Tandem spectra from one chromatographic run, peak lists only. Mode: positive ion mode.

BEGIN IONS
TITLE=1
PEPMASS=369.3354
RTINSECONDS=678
91.0508 38
93.0629 36
95.0791 100
96.0809 38
105.0718 98
107.0814 48
109.1087 51
111.1265 47
123.1301 38
186.1488 9
259.2396 23
263.2216 31
264.2212 16
264.9511 26
281.2542 34
281.9740 30
282.2646 7
283.0293 11
288.2961 30
300.2592 27
324.0502 16
347.3318 9
351.4124 17
352.2750 29
355.0732 25
END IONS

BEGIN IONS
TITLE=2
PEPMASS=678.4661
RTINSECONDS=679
86.0980 2
98.0913 2
98.9815 2
104.1104 3
123.0778 1
124.9975 15
139.0835 2
163.0693 2
184.0772 3
285.0703 1
330.0406 1
337.0165 2
369.3339 1
440.3191 1
460.3277 1
465.3519 1
511.3689 1
522.3337 1
523.3097 2
546.3411 3
547.3349 1
561.0795 2
563.9283 1
599.1498 1
607.3854 1
633.2695 1
653.0156 1
660.4023 3
661.4388 10
662.4354 2
674.8167 2
675.4536 6
675.7312 1
676.4518 31
676.6708 4
678.4688 100
END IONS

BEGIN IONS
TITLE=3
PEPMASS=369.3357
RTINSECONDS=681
91.0492 56
93.0630 22
94.9508 7
102.1239 13
105.0634 100
107.0780 38
109.0959 25
112.1285 13
112.9330 10
117.0824 7
119.0876 22
120.0850 27
125.1031 25
129.0919 26
132.0999 22
135.1078 15
145.0991 20
147.0725 22
257.2265 18
259.2366 22
280.9981 10
281.2179 13
281.9819 9
287.3275 22
299.2459 22
308.2890 17
313.3063 20
319.2532 15
327.0515 20
351.0988 23
367.1466 16
END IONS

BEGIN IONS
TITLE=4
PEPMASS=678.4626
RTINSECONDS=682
77.0274 2
86.0902 3
104.0547 1
104.1134 5
109.0942 2
116.9915 3
124.9966 15
184.0780 3
328.0810 2
354.1988 3
372.2527 1
406.3110 1
412.2208 2
412.3962 2
451.3853 2
472.4237 2
493.2594 1
524.3840 1
615.6143 2
625.4822 2
627.5879 2
631.3896 2
637.3266 1
642.3904 1
645.4355 2
661.4351 10
662.4331 7
662.6837 2
663.4210 2
664.4615 2
674.1536 1
675.4984 2
675.6198 1
676.1163 2
676.4569 56
678.4673 100
END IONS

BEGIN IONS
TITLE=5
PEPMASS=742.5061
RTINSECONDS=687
95.0761 2
104.1033 3
107.0806 3
109.1292 3
124.9976 8
136.9926 3
147.0627 3
155.0691 3
184.0657 3
291.1316 3
302.0021 3
306.2751 3
309.2731 4
363.2886 3
439.2758 3
443.6802 3
444.3122 3
482.2942 2
489.3703 3
547.3380 5
558.4511 3
599.5137 8
599.6735 3
600.5126 15
601.5119 19
602.5215 4
603.5150 6
603.6537 3
605.5423 7
605.6762 3
647.3943 2
648.4047 3
676.4262 3
681.4120 2
740.5081 30
742.5040 100
END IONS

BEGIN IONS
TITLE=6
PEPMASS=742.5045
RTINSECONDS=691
104.1051 12
117.0898 4
124.9935 6
184.0709 7
263.2320 3
284.1433 4
309.2868 8
330.2181 3
355.2700 3
381.1653 3
385.2972 3
397.1305 3
416.2300 3
459.3779 3
506.3468 3
556.4000 6
557.3871 3
569.3532 3
599.4960 17
600.4951 11
601.5082 18
602.5279 8
603.6840 3
605.5168 4
634.8242 4
658.4605 4
681.4113 6
682.4027 6
689.9033 3
723.4919 3
727.4750 3
738.5156 3
739.4731 7
740.4910 29
740.9294 6
742.5117 100
END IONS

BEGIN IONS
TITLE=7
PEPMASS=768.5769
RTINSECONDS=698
91.0446 1
98.9850 2
101.0672 1
124.9984 8
157.1161 1
171.1035 1
184.0743 8
310.3161 1
313.2688 1
330.2638 2
397.9195 1
434.2618 1
442.2228 1
459.2874 1
481.2946 1
565.3956 1
577.4113 1
583.4481 1
617.0349 1
624.5091 2
625.0082 1
625.5120 17
626.5226 8
627.5380 7
628.5530 3
673.4576 1
679.6995 1
708.4589 1
725.5344 2
725.8243 1
727.4792 1
763.9830 1
765.5370 1
766.5526 6
768.5829 100
END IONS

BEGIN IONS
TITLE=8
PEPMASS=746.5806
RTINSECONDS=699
104.1133 3
124.9984 19
149.1281 4
184.0787 6
282.1021 4
292.2998 5
305.8632 3
339.2980 3
359.2407 3
361.2806 6
371.2354 3
385.2795 10
387.2993 4
421.2376 4
478.2829 4
508.2798 3
547.3271 15
548.3441 3
559.2976 3
603.5231 4
605.5479 20
606.5280 7
609.5258 8
669.4364 3
670.2120 3
691.3707 5
700.4822 3
727.4874 4
728.5355 3
729.4904 4
742.5131 4
743.5342 7
744.2260 3
744.5607 54
744.9508 3
746.5898 100
END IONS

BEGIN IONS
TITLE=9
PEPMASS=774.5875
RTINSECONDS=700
97.0679 48
104.1125 44
106.0654 43
124.1147 36
124.9996 73
146.9728 59
184.0676 46
281.9026 26
283.0429 26
285.0196 32
304.0142 34
346.0090 31
358.0565 47
385.2815 100
386.3420 36
391.2809 45
395.2943 33
413.2932 41
445.0910 48
452.3830 51
510.3658 38
612.2008 36
627.5538 26
633.5153 59
635.5424 48
636.5293 43
639.5762 35
644.4347 54
711.4898 27
717.4813 27
718.4734 29
719.4409 40
732.5237 35
740.4771 32
744.5048 45
755.6483 29
END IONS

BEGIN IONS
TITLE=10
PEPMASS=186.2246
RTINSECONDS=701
128.1689 16
130.1576 100
131.1600 20
158.8268 7
END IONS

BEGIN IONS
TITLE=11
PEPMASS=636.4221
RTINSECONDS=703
86.1023 5
102.0825 6
105.0663 4
125.0036 8
152.1198 4
184.0696 10
264.2625 4
265.1890 3
268.3320 4
288.0056 4
292.0697 5
305.2569 3
308.2880 5
332.2453 4
337.2722 8
338.2620 4
415.3581 3
419.2718 3
423.1530 3
427.8068 3
429.1685 4
491.2768 3
492.3493 3
549.3507 4
559.5930 4
575.4843 6
587.4187 3
594.4297 4
617.4302 3
619.4224 7
620.4521 3
621.4300 6
633.1012 3
634.4159 10
634.6450 6
636.4297 100
END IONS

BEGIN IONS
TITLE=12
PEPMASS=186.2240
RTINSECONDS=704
128.1383 13
130.1580 100
131.1598 30
186.2209 36
END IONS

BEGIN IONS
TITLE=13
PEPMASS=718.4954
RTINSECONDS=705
86.1010 1
98.9742 2
104.1038 5
124.9955 6
184.0769 9
185.0589 1
283.1783 2
316.1523 1
383.2440 1
423.4194 1
478.2340 1
503.2850 2
545.9982 1
570.2977 1
575.5093 3
578.4013 4
579.5325 1
585.9692 1
633.4191 2
634.4183 2
635.4215 2
647.7436 2
659.3723 1
673.4498 2
688.4427 1
699.4874 3
700.4854 2
701.4569 20
702.4678 7
703.4716 6
704.4772 2
704.7025 1
705.4937 2
715.4650 2
716.4871 42
718.5054 100
END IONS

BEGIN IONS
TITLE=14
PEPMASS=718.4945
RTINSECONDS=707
98.9749 3
104.0998 2
115.0723 2
125.0027 8
184.0719 9
267.1875 1
279.2720 2
284.2570 1
293.1910 2
337.8961 2
423.3367 1
446.3034 2
503.3263 1
505.3079 2
541.2589 1
549.3918 1
575.4818 2
579.3999 2
585.1360 1
620.3771 1
633.4169 4
634.4363 2
635.3860 2
671.4485 2
673.4681 6
675.4594 3
681.4845 2
700.4707 4
701.4638 17
702.4568 11
703.4872 8
704.4866 3
715.4603 2
716.4855 54
716.7347 4
718.5029 100
END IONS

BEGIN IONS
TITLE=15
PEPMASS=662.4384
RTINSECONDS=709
104.1000 4
109.0841 4
124.9921 8
125.0888 3
184.1249 5
278.2809 9
297.2747 3
326.0536 3
338.1616 3
388.9609 3
389.7417 4
408.3163 3
439.0739 3
481.4879 3
489.3447 3
491.3594 3
506.3918 3
512.3347 3
533.1827 3
547.2155 3
568.3973 3
578.4182 3
609.5909 3
615.6099 3
644.6202 3
645.4370 6
646.2460 4
646.4159 3
646.6898 3
647.4058 16
647.5748 3
648.4265 5
649.4544 4
660.3803 5
660.6684 5
662.4406 100
END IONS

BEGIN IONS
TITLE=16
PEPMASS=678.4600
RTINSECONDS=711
104.1001 3
105.1078 2
124.9975 16
126.0128 2
184.0736 8
328.2927 2
341.1093 2
352.2366 2
383.1395 5
385.2161 2
435.2870 2
439.1895 2
440.1835 2
493.3395 2
495.2686 4
507.3487 2
509.2993 2
513.5432 2
524.3738 3
534.2666 2
546.3800 2
551.2922 2
557.1443 2
607.3809 3
613.4080 2
623.4482 2
633.4653 4
660.4500 3
661.4313 38
661.6669 3
662.4335 17
663.4615 8
664.4570 6
666.0322 2
676.4552 38
678.4680 100
END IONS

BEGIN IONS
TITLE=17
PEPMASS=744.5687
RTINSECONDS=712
104.1042 11
118.1091 3
124.9970 9
143.0387 2
184.0790 3
265.1898 3
281.0996 2
282.1101 3
291.1964 3
309.1859 3
311.2153 3
313.3345 3
352.2805 3
353.2404 4
465.3825 2
489.4196 3
503.2922 4
507.4127 3
545.3522 2
547.3872 4
591.4844 2
601.5181 5
605.5427 11
639.5007 4
646.4755 3
648.4088 7
658.4386 4
676.4806 3
683.5624 4
725.5670 3
727.5565 18
728.5673 14
729.5508 5
742.5119 55
742.8175 4
744.5724 100
END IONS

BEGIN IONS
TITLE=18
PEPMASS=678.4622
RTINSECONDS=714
117.0858 6
119.1025 3
124.9939 6
135.0742 3
184.0744 5
273.1808 3
283.1043 2
314.2977 2
327.0822 3
337.2291 3
383.1317 6
384.1296 2
439.2012 9
440.2022 6
467.3718 2
470.3176 3
481.2672 2
495.2661 10
496.2390 4
535.3550 3
551.3331 6
607.3752 3
608.4249 5
633.4590 3
635.5336 2
658.3860 3
659.4059 4
660.4143 9
661.4298 48
661.6356 4
662.4406 16
663.4465 29
664.4605 9
675.4203 4
676.4584 62
678.4669 100
END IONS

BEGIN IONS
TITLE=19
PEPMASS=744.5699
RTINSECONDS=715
104.1073 5
119.0814 3
124.9986 8
133.0763 3
184.0776 11
310.1831 3
311.3227 3
313.3040 7
314.3343 3
357.3275 3
421.2767 3
424.3231 3
446.3966 3
447.2888 3
501.1640 3
503.3156 3
547.3193 5
578.3829 3
579.3500 4
601.5204 7
648.4230 5
658.4647 5
661.4567 5
664.4330 4
676.4459 3
699.5173 3
711.5278 5
726.4618 4
727.5571 18
727.8206 3
728.5362 15
729.5402 8
740.5104 4
741.0334 3
742.4985 42
744.5718 100
END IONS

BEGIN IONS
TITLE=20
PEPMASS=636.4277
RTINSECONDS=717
91.0465 5
104.1070 4
115.0684 5
119.0863 4
124.9920 8
130.1530 5
185.0698 5
279.1672 4
282.2686 4
284.7001 11
286.1156 4
299.1466 4
299.2043 4
309.2455 6
317.1287 5
319.2285 5
349.2640 4
367.3260 4
372.2900 4
383.1281 4
396.2763 4
425.2744 4
429.2372 5
441.3269 4
452.2806 4
482.3569 5
493.3339 5
516.2090 6
528.3526 12
534.3021 4
597.2252 6
617.4332 6
619.3977 5
623.4984 4
634.3974 7
636.4227 100
END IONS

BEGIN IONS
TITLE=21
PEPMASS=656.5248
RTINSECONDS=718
105.0681 8
133.0875 10
134.0900 7
177.1225 10
184.0658 9
313.3058 13
314.3007 8
317.2098 8
339.2130 9
353.2040 8
356.1347 8
357.3325 30
363.8743 8
365.3252 6
397.2380 6
401.3559 8
415.2478 22
427.3299 8
428.1567 8
459.2762 34
459.4034 8
460.2701 21
496.3177 7
528.3882 9
543.3431 8
563.0129 7
585.5623 7
595.4545 8
599.2894 7
600.3249 8
639.5073 40
640.4933 27
641.5157 8
642.4832 13
653.4516 10
656.5314 100
END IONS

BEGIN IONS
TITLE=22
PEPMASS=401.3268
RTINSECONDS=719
87.0172 12
93.0749 32
95.1037 40
97.0958 24
98.0870 29
102.0823 50
109.0947 35
113.0938 42
129.0078 25
142.1620 19
277.2185 34
278.2264 42
280.1636 33
294.9897 7
295.2294 100
297.2228 24
299.1689 27
299.2881 8
307.3048 27
313.0496 12
324.7452 18
325.6512 11
348.0125 8
348.3456 19
363.3784 11
364.8826 24
365.2997 56
366.1054 31
366.3162 23
383.3345 41
384.3448 7
388.0414 10
399.1825 18
399.7657 19
END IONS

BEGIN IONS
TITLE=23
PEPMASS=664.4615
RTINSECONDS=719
124.9924 53
278.2770 44
284.7170 29
285.1187 41
291.2074 43
295.1862 23
315.1238 36
319.2107 18
327.0708 20
358.3203 19
383.1306 41
395.2676 25
412.2797 19
429.1816 18
439.2053 42
453.3107 20
475.2475 19
493.3429 26
503.4322 21
526.2415 18
526.3655 19
528.3501 31
537.3391 30
551.3292 40
565.3188 19
607.3903 34
608.3790 27
619.3906 18
621.2565 21
621.4388 23
644.4638 25
646.6365 19
647.4219 25
648.4491 19
662.4388 100
662.6213 19
END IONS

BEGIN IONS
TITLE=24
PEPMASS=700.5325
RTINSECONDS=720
101.0716 22
104.1016 39
117.0840 23
124.9991 45
157.1240 22
184.0597 24
283.2641 36
285.1967 25
291.2239 33
299.0611 35
301.1685 23
303.0144 26
319.7550 24
349.2792 30
355.0687 38
371.1019 83
377.2596 25
407.2787 23
429.0977 37
445.1367 25
459.2874 25
482.3815 22
487.8472 24
503.3133 80
504.3175 45
523.4779 26
551.3478 24
561.5500 25
617.4391 32
639.5121 25
644.4448 31
646.4669 28
683.5396 100
684.5341 68
685.5245 43
698.4280 61
END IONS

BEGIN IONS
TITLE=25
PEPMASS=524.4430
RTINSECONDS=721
104.1023 7
105.0619 3
119.0889 4
124.9870 5
133.0763 4
151.1167 2
257.1404 3
270.2040 2
270.3075 7
271.3109 3
283.1859 12
286.9825 3
297.2638 5
298.3388 3
304.1003 2
312.0350 3
313.3418 3
315.2795 3
327.1968 30
328.2085 3
357.3354 4
387.2500 3
387.3239 4
391.3427 3
486.1572 2
502.7614 4
505.0201 3
506.3588 3
507.4404 10
508.4160 12
509.3921 2
522.5952 100
END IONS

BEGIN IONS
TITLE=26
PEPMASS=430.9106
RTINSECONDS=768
158.9691 100
294.9346 59
295.2874 9
295.6854 4
429.3628 19
END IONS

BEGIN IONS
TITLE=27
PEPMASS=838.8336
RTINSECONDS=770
158.9758 2
286.3523 2
294.9398 11
362.9356 5
430.9139 100
431.9281 16
432.9178 6
433.9335 2
566.9067 6
567.8920 6
747.4073 3
END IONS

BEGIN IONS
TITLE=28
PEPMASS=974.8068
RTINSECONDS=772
158.9525 4
294.9482 3
418.4955 3
426.9111 2
430.9141 100
431.9134 42
432.9148 13
468.5592 2
566.9013 3
567.9042 3
702.8566 5
838.8604 6
839.8173 4
END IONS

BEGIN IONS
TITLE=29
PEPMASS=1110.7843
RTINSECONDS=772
158.9638 17
294.9326 7
362.9487 2
430.9136 100
431.9192 8
566.8898 32
567.8929 3
702.8657 25
703.8551 6
838.8348 44
839.8453 9
974.8212 3
END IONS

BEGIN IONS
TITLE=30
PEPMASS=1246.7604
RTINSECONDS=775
158.9661 9
294.9349 11
430.9144 100
431.9146 7
471.9301 3
566.8857 5
702.8616 44
703.8578 8
838.8372 26
839.8515 5
974.8111 57
975.8120 10
1110.7854 8
END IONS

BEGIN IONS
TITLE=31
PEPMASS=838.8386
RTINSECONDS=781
430.9130 100
431.9171 33
432.9211 11
433.9193 2
566.8725 5
567.8959 4
END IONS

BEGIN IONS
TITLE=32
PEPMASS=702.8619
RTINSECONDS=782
158.9643 10
294.9341 11
430.9137 100
431.9209 4
END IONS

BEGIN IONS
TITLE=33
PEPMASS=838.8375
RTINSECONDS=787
158.9566 5
430.9103 100
431.9114 36
432.9292 12
566.8705 5
END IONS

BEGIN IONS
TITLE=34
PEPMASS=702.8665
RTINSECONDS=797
158.9622 8
294.9353 10
430.9131 100
431.9161 11
END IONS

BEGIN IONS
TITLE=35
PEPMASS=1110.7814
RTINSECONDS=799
158.9609 16
294.9367 7
430.9154 100
431.9155 6
566.8870 31
567.8799 3
702.8615 23
838.8389 43
839.8390 5
974.8214 6
END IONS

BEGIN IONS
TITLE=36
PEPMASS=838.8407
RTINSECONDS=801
158.9660 3
294.9404 4
430.9119 100
431.9199 29
432.9222 10
567.8859 2
END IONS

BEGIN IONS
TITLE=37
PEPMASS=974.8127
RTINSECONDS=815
158.9691 7
177.9783 3
362.9163 2
430.9139 100
431.0786 4
431.9131 37
432.9248 7
566.8974 6
567.8894 5
568.9100 2
677.1973 2
702.8736 12
703.8420 3
704.8664 3
838.8597 5
END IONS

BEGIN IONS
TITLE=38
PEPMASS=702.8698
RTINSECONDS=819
158.9650 11
294.9408 15
430.9145 100
431.9214 8
END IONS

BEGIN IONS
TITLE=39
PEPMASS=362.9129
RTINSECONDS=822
98.0905 77
159.1638 40
260.1815 100
345.1655 47
361.2062 30
END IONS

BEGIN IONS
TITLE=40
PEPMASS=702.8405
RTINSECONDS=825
158.9610 9
294.9380 11
430.9148 100
431.9193 10
END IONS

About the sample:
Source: Homo sapiens
Instrument: micrOTOF-Q II
Study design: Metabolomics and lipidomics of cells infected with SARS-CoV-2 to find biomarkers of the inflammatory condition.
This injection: method: HPLC-MS, micrOTOF-Q II
Title: Study on the metabolomics and lipidomics approach of cells infected by SARS-CoV-2 virus (Brazil)
MassIVE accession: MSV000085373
